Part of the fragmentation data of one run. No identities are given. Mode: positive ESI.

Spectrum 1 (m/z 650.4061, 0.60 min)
(119.0870,64)
(203.1418,31)
(219.1739,677)
(235.1819,15)
(236.1356,14)
(236.1635,14)
(281.1351,24)
(415.2081,250)
(432.2378,76)
(437.1988,57)
(650.4018,1000)

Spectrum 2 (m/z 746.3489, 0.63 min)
(119.0863,108)
(135.0813,31)
(281.1383,56)
(415.2115,1000)
(432.2376,537)
(746.3547,51)

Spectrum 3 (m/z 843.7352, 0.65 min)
(119.0844,63)
(393.2975,102)
(415.2090,1000)
(416.1987,217)
(416.2290,79)
(428.3061,160)
(428.3246,107)
(429.2344,107)
(429.2531,194)
(429.2720,54)
(429.2891,254)
(429.3228,80)
(432.2336,624)
(433.2277,202)
(433.2531,74)
(437.1849,648)
(437.2072,182)
(453.1659,186)

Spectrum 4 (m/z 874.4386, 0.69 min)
(119.0852,58)
(281.1378,22)
(415.2111,367)
(432.2383,73)
(443.2059,224)
(460.2679,1000)
(874.4452,68)

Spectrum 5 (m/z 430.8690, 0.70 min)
(119.0840,349)
(133.0653,1000)
(134.0657,152)
(151.0784,134)
(177.1281,150)
(246.1170,118)
(263.1284,183)
(264.1415,245)
(279.1218,431)
(297.1365,475)
(367.2975,216)
(377.2754,329)
(395.2849,791)
(396.1872,319)
(413.3168,115)
(413.3278,287)
(414.2014,569)
(415.2051,345)

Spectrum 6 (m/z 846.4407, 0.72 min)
(119.0865,119)
(135.0813,48)
(281.1390,111)
(295.1182,30)
(397.2015,34)
(415.2101,1000)
(432.2368,380)
(846.4375,138)

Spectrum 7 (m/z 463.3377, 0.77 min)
(119.0855,239)
(120.0899,212)
(121.0933,63)
(135.0819,111)
(136.0857,67)
(283.1476,56)
(313.2050,59)
(349.2374,56)
(399.3285,190)
(407.0899,114)
(409.3121,90)
(417.2152,140)
(418.2205,881)
(427.3307,79)
(445.3348,245)
(446.1249,47)
(446.2083,73)
(463.3365,1000)

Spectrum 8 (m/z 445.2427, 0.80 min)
(58.8899,8)
(59.0637,188)
(119.0901,8)
(120.0879,12)
(253.2033,17)
(271.2035,26)
(343.1214,7)
(344.1379,26)
(400.1825,28)
(400.2206,56)
(428.1255,36)
(428.2051,15)
(445.2450,1000)

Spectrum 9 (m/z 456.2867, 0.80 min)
(59.0630,65)
(60.0658,15)
(88.0804,17)
(88.1139,435)
(156.1376,17)
(269.2247,17)
(279.2268,11)
(321.2339,11)
(357.3112,11)
(367.2940,11)
(375.3243,27)
(385.3031,37)
(385.3171,18)
(403.2745,12)
(403.3186,131)
(421.3319,143)
(439.3356,126)
(456.2821,1000)

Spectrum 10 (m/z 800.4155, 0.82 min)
(119.0858,95)
(135.0818,27)
(281.1367,63)
(313.1191,120)
(369.1828,546)
(386.2095,279)
(415.2116,1000)
(432.2386,248)
(783.3748,24)
(800.4160,244)

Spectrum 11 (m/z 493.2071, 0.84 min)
(175.0181,30)
(231.0742,34)
(313.1130,70)
(321.0267,60)
(331.1291,215)
(339.0298,41)
(377.0920,180)
(387.1920,162)
(395.0952,234)
(395.1131,50)
(433.1550,184)
(433.1747,76)
(448.2085,36)
(451.1665,1000)
(475.2923,49)
(476.2913,37)
(493.2093,847)

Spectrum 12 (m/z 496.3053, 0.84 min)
(55.0583,10)
(83.0873,17)
(100.1136,148)
(119.0879,29)
(197.1903,17)
(249.1775,16)
(283.1846,14)
(397.2015,30)
(433.1581,17)
(436.1678,11)
(436.2061,11)
(437.1938,100)
(438.1992,52)
(438.2307,11)
(479.1393,27)
(479.1896,21)
(479.3356,33)
(496.3056,1000)

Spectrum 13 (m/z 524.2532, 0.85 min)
(331.1301,139)
(377.0912,66)
(387.1911,74)
(395.1009,198)
(433.1563,70)
(450.1550,20)
(451.1628,1000)
(507.2221,71)
(524.2560,154)

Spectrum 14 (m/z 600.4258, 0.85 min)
(119.0865,82)
(133.0836,17)
(135.0786,28)
(177.1115,17)
(186.2207,346)
(195.1187,14)
(230.2521,43)
(281.1356,22)
(283.1753,29)
(295.1089,17)
(309.1816,15)
(371.2254,50)
(415.2121,202)
(415.2520,33)
(501.2901,14)
(565.4236,15)
(583.4340,52)
(600.4246,1000)

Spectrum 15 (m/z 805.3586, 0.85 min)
(391.1817,185)
(407.1818,25)
(421.2224,33)
(437.1922,1000)
(805.3659,357)

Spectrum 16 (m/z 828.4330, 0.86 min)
(119.0863,160)
(135.0802,22)
(247.1340,20)
(261.1073,39)
(263.1295,151)
(369.1795,25)
(397.1998,996)
(414.2266,1000)
(415.2128,372)
(432.2398,105)
(437.1880,39)
(438.2001,36)
(460.2652,150)
(828.4284,301)

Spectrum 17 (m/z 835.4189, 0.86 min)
(287.1463,23)
(421.1627,34)
(421.2151,1000)
(437.1917,532)
(835.4071,590)

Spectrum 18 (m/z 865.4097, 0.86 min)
(433.1660,28)
(434.1864,35)
(437.1892,490)
(438.2056,21)
(450.2251,22)
(451.1573,59)
(451.2057,1000)
(451.2885,24)
(451.3105,27)
(453.1650,42)
(461.2722,27)
(865.3981,446)

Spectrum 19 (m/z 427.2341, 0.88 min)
(59.0638,245)
(117.0683,26)
(119.0860,36)
(135.0836,14)
(263.0988,10)
(283.1793,61)
(307.1681,42)
(367.1721,23)
(410.2098,12)
(410.2941,24)
(427.2354,1000)

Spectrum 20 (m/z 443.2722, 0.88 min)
(59.0637,1000)
(107.0850,108)
(119.0858,687)
(120.0899,286)
(129.0566,49)
(133.0635,112)
(135.0858,94)
(136.0812,63)
(147.1150,321)
(245.0033,136)
(263.1290,132)
(264.1309,209)
(291.1232,139)
(338.9949,60)
(389.3372,273)
(397.2080,130)
(398.2067,905)
(425.3533,45)

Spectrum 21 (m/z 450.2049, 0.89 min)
(119.0862,384)
(135.0835,43)
(260.9898,45)
(261.9897,22)
(293.0443,28)
(337.0222,51)
(338.0288,74)
(349.1006,115)
(393.0884,52)
(394.0875,245)
(405.1633,125)
(432.3599,50)
(433.1737,1000)
(450.2091,310)

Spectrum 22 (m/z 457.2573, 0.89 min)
(59.0632,118)
(88.1147,39)
(89.1199,6)
(119.0849,57)
(121.1004,12)
(133.1010,73)
(135.0810,44)
(161.1345,193)
(177.1268,14)
(281.1342,16)
(323.1902,8)
(337.1996,29)
(355.2064,16)
(397.1257,34)
(404.3319,30)
(422.3289,59)
(440.2633,9)
(457.2547,1000)

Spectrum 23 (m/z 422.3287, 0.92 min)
(85.0307,28)
(175.0163,98)
(227.0421,22)
(287.1392,23)
(288.1496,20)
(293.0350,200)
(349.0972,1000)
(387.2884,24)
(405.1616,974)
(405.2994,47)
(422.3273,868)

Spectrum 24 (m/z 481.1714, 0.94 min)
(113.0029,32)
(133.0635,21)
(165.0289,27)
(175.0108,26)
(181.0257,29)
(185.0925,26)
(195.0410,140)
(203.1071,38)
(287.1464,29)
(369.0502,50)
(369.1780,34)
(420.9675,25)
(421.1667,58)
(421.1945,45)
(421.2167,136)
(425.1107,372)
(436.1721,26)
(481.1755,1000)

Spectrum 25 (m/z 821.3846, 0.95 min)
(407.1820,1000)
(437.1927,931)
(479.2388,51)
(821.3813,386)

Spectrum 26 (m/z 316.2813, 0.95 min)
(57.0733,28)
(81.0716,26)
(95.0882,30)
(97.1008,30)
(109.1007,28)
(123.1188,32)
(147.1164,26)
(149.1305,25)
(163.1480,28)
(175.1482,25)
(179.1431,26)
(235.2434,25)
(245.2277,78)
(253.2540,46)
(263.2378,111)
(267.1966,27)
(281.2489,1000)
(299.2611,396)

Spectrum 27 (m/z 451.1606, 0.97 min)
(119.0869,237)
(120.0915,162)
(147.0160,79)
(165.0258,125)
(175.0190,241)
(275.0704,54)
(331.1308,649)
(338.0279,79)
(339.0335,60)
(350.1003,61)
(377.0900,304)
(387.1784,138)
(387.1987,170)
(391.1689,224)
(391.1999,64)
(395.1041,1000)
(434.1533,67)
(434.1754,490)

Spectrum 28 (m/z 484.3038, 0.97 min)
(88.1135,391)
(100.1134,58)
(133.0896,22)
(217.1925,34)
(251.1235,34)
(277.2165,25)
(327.2034,48)
(385.3446,20)
(389.3372,76)
(395.3281,47)
(403.3577,130)
(413.3408,107)
(421.3634,32)
(431.3533,274)
(449.3619,206)
(467.3734,188)
(467.3989,22)
(484.3063,1000)

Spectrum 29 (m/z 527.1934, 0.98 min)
(467.1800,95)
(471.1321,1000)
(492.3660,24)
(492.3979,97)
(527.1891,395)

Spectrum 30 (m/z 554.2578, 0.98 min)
(195.0405,55)
(313.1187,22)
(369.0499,34)
(425.1116,335)
(481.1753,1000)
(519.3987,37)
(537.2343,75)
(537.4130,23)

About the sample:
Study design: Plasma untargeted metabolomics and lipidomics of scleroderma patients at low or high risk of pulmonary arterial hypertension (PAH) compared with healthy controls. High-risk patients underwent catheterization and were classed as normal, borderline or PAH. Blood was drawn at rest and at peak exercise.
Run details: run type: pooled QC; method: reversed-phase LC-MS, positive mode, QTOF
Dataset: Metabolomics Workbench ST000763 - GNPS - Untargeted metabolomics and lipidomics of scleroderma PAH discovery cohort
